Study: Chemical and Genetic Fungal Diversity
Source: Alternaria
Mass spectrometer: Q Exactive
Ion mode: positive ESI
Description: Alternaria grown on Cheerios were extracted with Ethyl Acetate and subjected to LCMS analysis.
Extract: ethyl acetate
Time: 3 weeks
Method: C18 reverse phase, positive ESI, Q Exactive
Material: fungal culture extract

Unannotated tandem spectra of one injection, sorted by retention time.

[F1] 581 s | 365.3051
(153.0911; 1), (168.1020; 7), (198.1126; 33), (199.1159; 2), (284.2947; 4), (329.2107; 1), (365.3048; 100)

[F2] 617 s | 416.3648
(150.0676; 28), (151.0754; 100), (152.0827; 11), (164.0832; 5), (191.1068; 29), (200.0918; 5), (398.2691; 4), (416.3647; 94)

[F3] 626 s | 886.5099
(111.0441; 4), (119.0856; 100), (120.0889; 11), (129.0547; 4), (133.0649; 6), (135.0806; 5), (229.0015; 6), (427.2513; 31), (428.2532; 15), (429.2516; 5)

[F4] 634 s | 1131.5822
(236.0895; 6), (410.1411; 10), (412.1571; 43), (412.2814; 7), (413.1613; 6), (430.1673; 16), (440.1887; 8), (453.1834; 8), (465.1317; 17), (483.2069; 8),
(484.2146; 49), (485.2209; 10), (501.2179; 18), (502.2252; 36), (525.2411; 25), (607.2459; 7), (609.2623; 12), (679.3030; 5), (680.3094; 9), (697.3136; 17),
(703.3022; 5), (769.3857; 17), (770.3891; 5), (797.4161; 6), (823.4356; 6), (841.4432; 46), (842.4474; 13), (869.4762; 15), (894.4825; 8), (912.4940; 100),
(913.4968; 29), (933.7122; 8), (934.4755; 6), (934.7158; 5), (935.4835; 5), (1131.5835; 91)

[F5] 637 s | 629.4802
(306.1252; 5), (362.1881; 18), (418.2507; 45), (419.2547; 7), (474.3135; 100), (475.3170; 19), (530.3763; 51), (531.3798; 11), (586.4385; 60), (587.4423; 14)

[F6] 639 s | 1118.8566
(220.0946; 25), (319.2228; 6), (321.2397; 15), (639.4957; 19), (640.4999; 4), (641.5100; 13), (828.4324; 5), (899.4805; 12), (920.7396; 13), (921.7503; 100),
(922.7548; 28), (1118.8551; 86)

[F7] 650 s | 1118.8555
(220.0895; 23), (319.2244; 7), (321.2399; 13), (639.4946; 15), (641.5113; 10), (920.7371; 11), (921.7500; 100), (922.7531; 28), (1118.8558; 88)

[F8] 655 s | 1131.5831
(236.0892; 7), (408.1253; 5), (410.1404; 10), (412.1567; 45), (412.2812; 7), (413.1601; 6), (428.1533; 5), (430.1673; 15), (440.1881; 8), (453.1842; 7),
(465.1318; 14), (482.2013; 4), (483.2068; 9), (484.2144; 55), (485.2195; 10), (501.2177; 20), (502.2251; 35), (503.2291; 5), (525.2408; 26), (607.2459; 9),
(609.2827; 8), (679.3013; 6), (697.3135; 16), (769.3859; 18), (770.3877; 4), (797.4197; 5), (823.4333; 7), (841.4426; 45), (842.4460; 12), (869.4742; 17),
(894.4811; 9), (912.4938; 100), (913.4969; 31), (933.7128; 6), (934.4785; 5), (1131.5851; 55)

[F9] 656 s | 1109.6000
(198.1126; 16), (364.0717; 9), (410.1440; 10), (412.1570; 63), (413.1625; 8), (421.1418; 11), (430.1674; 29), (438.1429; 17), (440.1894; 17), (442.2040; 9),
(448.1274; 10), (453.1846; 13), (465.1320; 76), (466.1349; 9), (483.2069; 28), (484.2146; 33), (485.2224; 13), (501.2174; 67), (502.2241; 24), (525.2408; 16),
(596.2535; 9), (607.2493; 9), (609.2600; 100), (610.2635; 19), (637.2923; 33), (662.3001; 14), (680.3104; 88), (681.3123; 17), (823.4336; 14), (841.4432; 20),
(868.4670; 8), (869.4739; 8), (894.4832; 55), (895.4848; 17), (912.4933; 52), (913.4967; 16)

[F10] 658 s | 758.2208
(73.0469; 12), (91.0574; 44), (114.0735; 20), (149.0450; 12), (167.0555; 43), (184.0734; 21), (190.0716; 8), (221.0841; 7), (225.0430; 21), (239.0950; 34),
(281.0505; 10), (285.0102; 10), (299.0618; 100), (300.0627; 14), (322.0778; 8), (344.9765; 12), (355.0700; 18), (359.0284; 40), (360.0288; 7), (415.0367; 16),
(416.0380; 4), (429.0883; 16), (430.0895; 4), (503.1077; 12)

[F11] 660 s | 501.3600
(372.2311; 3), (376.2268; 2), (414.2799; 2), (415.2863; 8), (416.2926; 4), (428.2950; 13), (429.2977; 2), (455.3168; 2), (456.3269; 2), (470.3414; 10),
(471.3472; 3), (486.3368; 33), (487.3401; 5), (501.3602; 100)

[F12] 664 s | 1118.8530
(81.0679; 4), (220.0906; 24), (319.2243; 6), (321.2400; 15), (639.4957; 18), (640.5004; 4), (641.5112; 13), (920.7384; 8), (921.7503; 100), (922.7538; 23),
(1118.8560; 76)

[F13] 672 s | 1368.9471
(383.1406; 13), (439.2029; 43), (440.2064; 5), (495.2658; 100), (496.2691; 14), (551.3289; 60), (552.3323; 8), (607.3909; 52), (608.3945; 8), (663.4530; 86),
(664.4564; 17)

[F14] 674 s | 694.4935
(57.0702; 8), (327.0780; 5), (383.1403; 20), (439.2032; 48), (440.2056; 8), (495.2660; 100), (496.2698; 18), (551.3291; 49), (552.3322; 14), (607.3909; 53),
(608.3939; 16), (663.4534; 54), (664.4569; 18)

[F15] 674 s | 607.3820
(57.0702; 13), (327.0777; 22), (383.1404; 38), (384.1440; 4), (439.2029; 59), (440.2064; 8), (495.2657; 100), (496.2692; 16), (551.3289; 51), (552.3321; 10),
(607.3909; 16)

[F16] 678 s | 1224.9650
(282.2791; 6), (306.2791; 100), (307.2845; 8), (324.2896; 38), (383.1407; 11), (439.2032; 28), (495.2659; 52), (496.2690; 8), (551.3289; 25), (562.5203; 5),
(607.3909; 28), (608.3937; 5), (663.4531; 23), (664.4553; 5)

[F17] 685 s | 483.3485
(69.0700; 5), (133.0522; 8), (158.0600; 5), (170.0601; 51), (171.0678; 21), (209.0835; 8), (249.1152; 5), (276.1390; 11), (343.1941; 7), (358.2173; 6),
(374.2478; 6), (414.2796; 20), (415.2803; 4), (429.3027; 88), (430.3061; 16), (440.2934; 11), (468.3257; 13), (483.3493; 100)

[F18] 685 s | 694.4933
(57.0702; 9), (383.1393; 16), (439.2033; 47), (440.2072; 7), (495.2660; 100), (496.2685; 18), (551.3291; 55), (552.3329; 13), (607.3910; 44), (608.3931; 10),
(663.4531; 42), (664.4574; 12)

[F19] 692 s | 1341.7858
(410.1404; 12), (412.1571; 47), (412.2823; 9), (428.1519; 7), (430.1673; 31), (439.2032; 10), (440.1895; 12), (453.1850; 8), (465.1320; 13), (466.2052; 8),
(483.2070; 18), (484.2144; 65), (485.2197; 12), (495.2657; 19), (501.2174; 54), (502.2248; 44), (525.2416; 34), (551.3287; 13), (596.2545; 10), (607.2458; 10),
(607.3904; 8), (609.2986; 11), (663.4534; 8), (697.3122; 19), (769.3863; 18), (797.4200; 9), (823.4332; 20), (841.4431; 58), (842.4467; 12), (851.4627; 7),
(869.4735; 26), (876.4716; 7), (894.4835; 50), (895.4863; 11), (912.4935; 100), (913.4976; 17)

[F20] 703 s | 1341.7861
(410.1407; 14), (412.1566; 68), (412.2826; 15), (413.1630; 7), (426.1335; 7), (428.1514; 12), (430.1676; 37), (440.1874; 15), (453.1846; 16), (465.1328; 17),
(466.2063; 8), (482.2039; 7), (483.2083; 20), (484.2147; 85), (485.2188; 16), (501.2178; 62), (502.2249; 55), (525.2417; 37), (596.2546; 13), (607.2444; 13),
(609.3023; 13), (679.3024; 8), (697.3134; 25), (769.3831; 22), (797.4202; 11), (823.4337; 22), (841.4417; 67), (842.4447; 13), (851.4617; 9), (869.4753; 32),
(870.4766; 7), (876.4776; 8), (894.4829; 53), (895.4860; 11), (912.4938; 100), (913.4946; 26)

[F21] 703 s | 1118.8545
(220.0895; 20), (319.2250; 6), (321.2399; 12), (639.4950; 16), (640.4984; 4), (641.5105; 10), (920.7391; 9), (921.7505; 100), (922.7542; 28), (1118.8568; 86)

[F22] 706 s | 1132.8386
(309.2787; 100), (310.2821; 10), (935.7287; 12), (1132.8358; 33)

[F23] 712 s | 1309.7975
(152.1069; 7), (410.1476; 7), (412.1566; 28), (465.1323; 16), (466.2020; 7), (467.2134; 19), (468.2219; 14), (483.2098; 9), (484.2146; 22), (485.2255; 10),
(493.1583; 9), (499.2031; 13), (501.2186; 12), (502.2255; 9), (525.2411; 11), (596.2545; 22), (607.2443; 10), (609.2997; 36), (610.3033; 8), (623.2339; 8),
(637.2818; 8), (650.3250; 20), (652.3157; 16), (663.3075; 7), (664.3140; 16), (708.3450; 9), (823.4343; 10), (825.4490; 40), (826.4513; 12), (839.4279; 15),
(853.4652; 9), (878.4881; 40), (879.4886; 18), (880.5015; 15), (896.4986; 100), (897.4998; 30)

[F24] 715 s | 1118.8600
(81.0683; 5), (95.0838; 6), (220.0944; 27), (319.2245; 6), (321.2401; 13), (639.4952; 18), (640.4958; 4), (641.5093; 13), (920.7359; 10), (921.7501; 100),
(922.7541; 25), (1118.8552; 90)

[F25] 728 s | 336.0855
(169.9746; 4), (187.9854; 7), (206.8913; 5), (211.0013; 9), (215.9805; 6), (229.9595; 100), (230.8745; 4), (230.9634; 4), (231.8740; 4), (232.8706; 14),
(233.9908; 14), (238.9961; 33), (254.0320; 4), (255.8871; 4), (257.0066; 10), (271.8693; 8), (272.8655; 18), (280.0229; 8), (289.8796; 10), (290.0534; 8),
(290.8762; 19), (294.8853; 5), (295.0585; 34), (295.8814; 9), (312.8961; 6), (313.0693; 58), (313.8921; 10), (314.0705; 8), (336.0853; 59)

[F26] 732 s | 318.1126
(236.0581; 4), (254.0698; 12), (272.0807; 100), (272.8551; 9), (273.0839; 7), (277.0866; 8), (290.0912; 30), (295.0966; 38), (313.1070; 5), (318.1130; 11)

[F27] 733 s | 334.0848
(158.9740; 8), (176.9847; 4), (252.0310; 7), (270.0424; 59), (271.0457; 5), (287.0565; 5), (288.0531; 65), (289.0558; 5), (293.0584; 100), (294.0614; 10),
(311.0691; 25), (334.0850; 49)

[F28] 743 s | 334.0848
(158.9739; 10), (176.9846; 4), (252.0310; 7), (270.0424; 63), (271.0453; 4), (288.0530; 68), (289.0560; 5), (293.0583; 100), (294.0616; 9), (311.0689; 26),
(334.0848; 14)

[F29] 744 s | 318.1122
(113.9637; 6), (159.9693; 4), (197.8910; 14), (198.8548; 6), (214.8951; 4), (215.9017; 12), (226.8491; 7), (235.8698; 5), (236.0578; 5), (244.8600; 30),
(253.8808; 36), (254.0698; 10), (254.8443; 36), (271.8592; 4), (272.0807; 100), (272.8549; 97), (273.0839; 6), (276.8970; 39), (277.0498; 6), (277.8594; 11),
(290.0913; 32), (294.8811; 4), (295.0961; 24), (295.8686; 26)
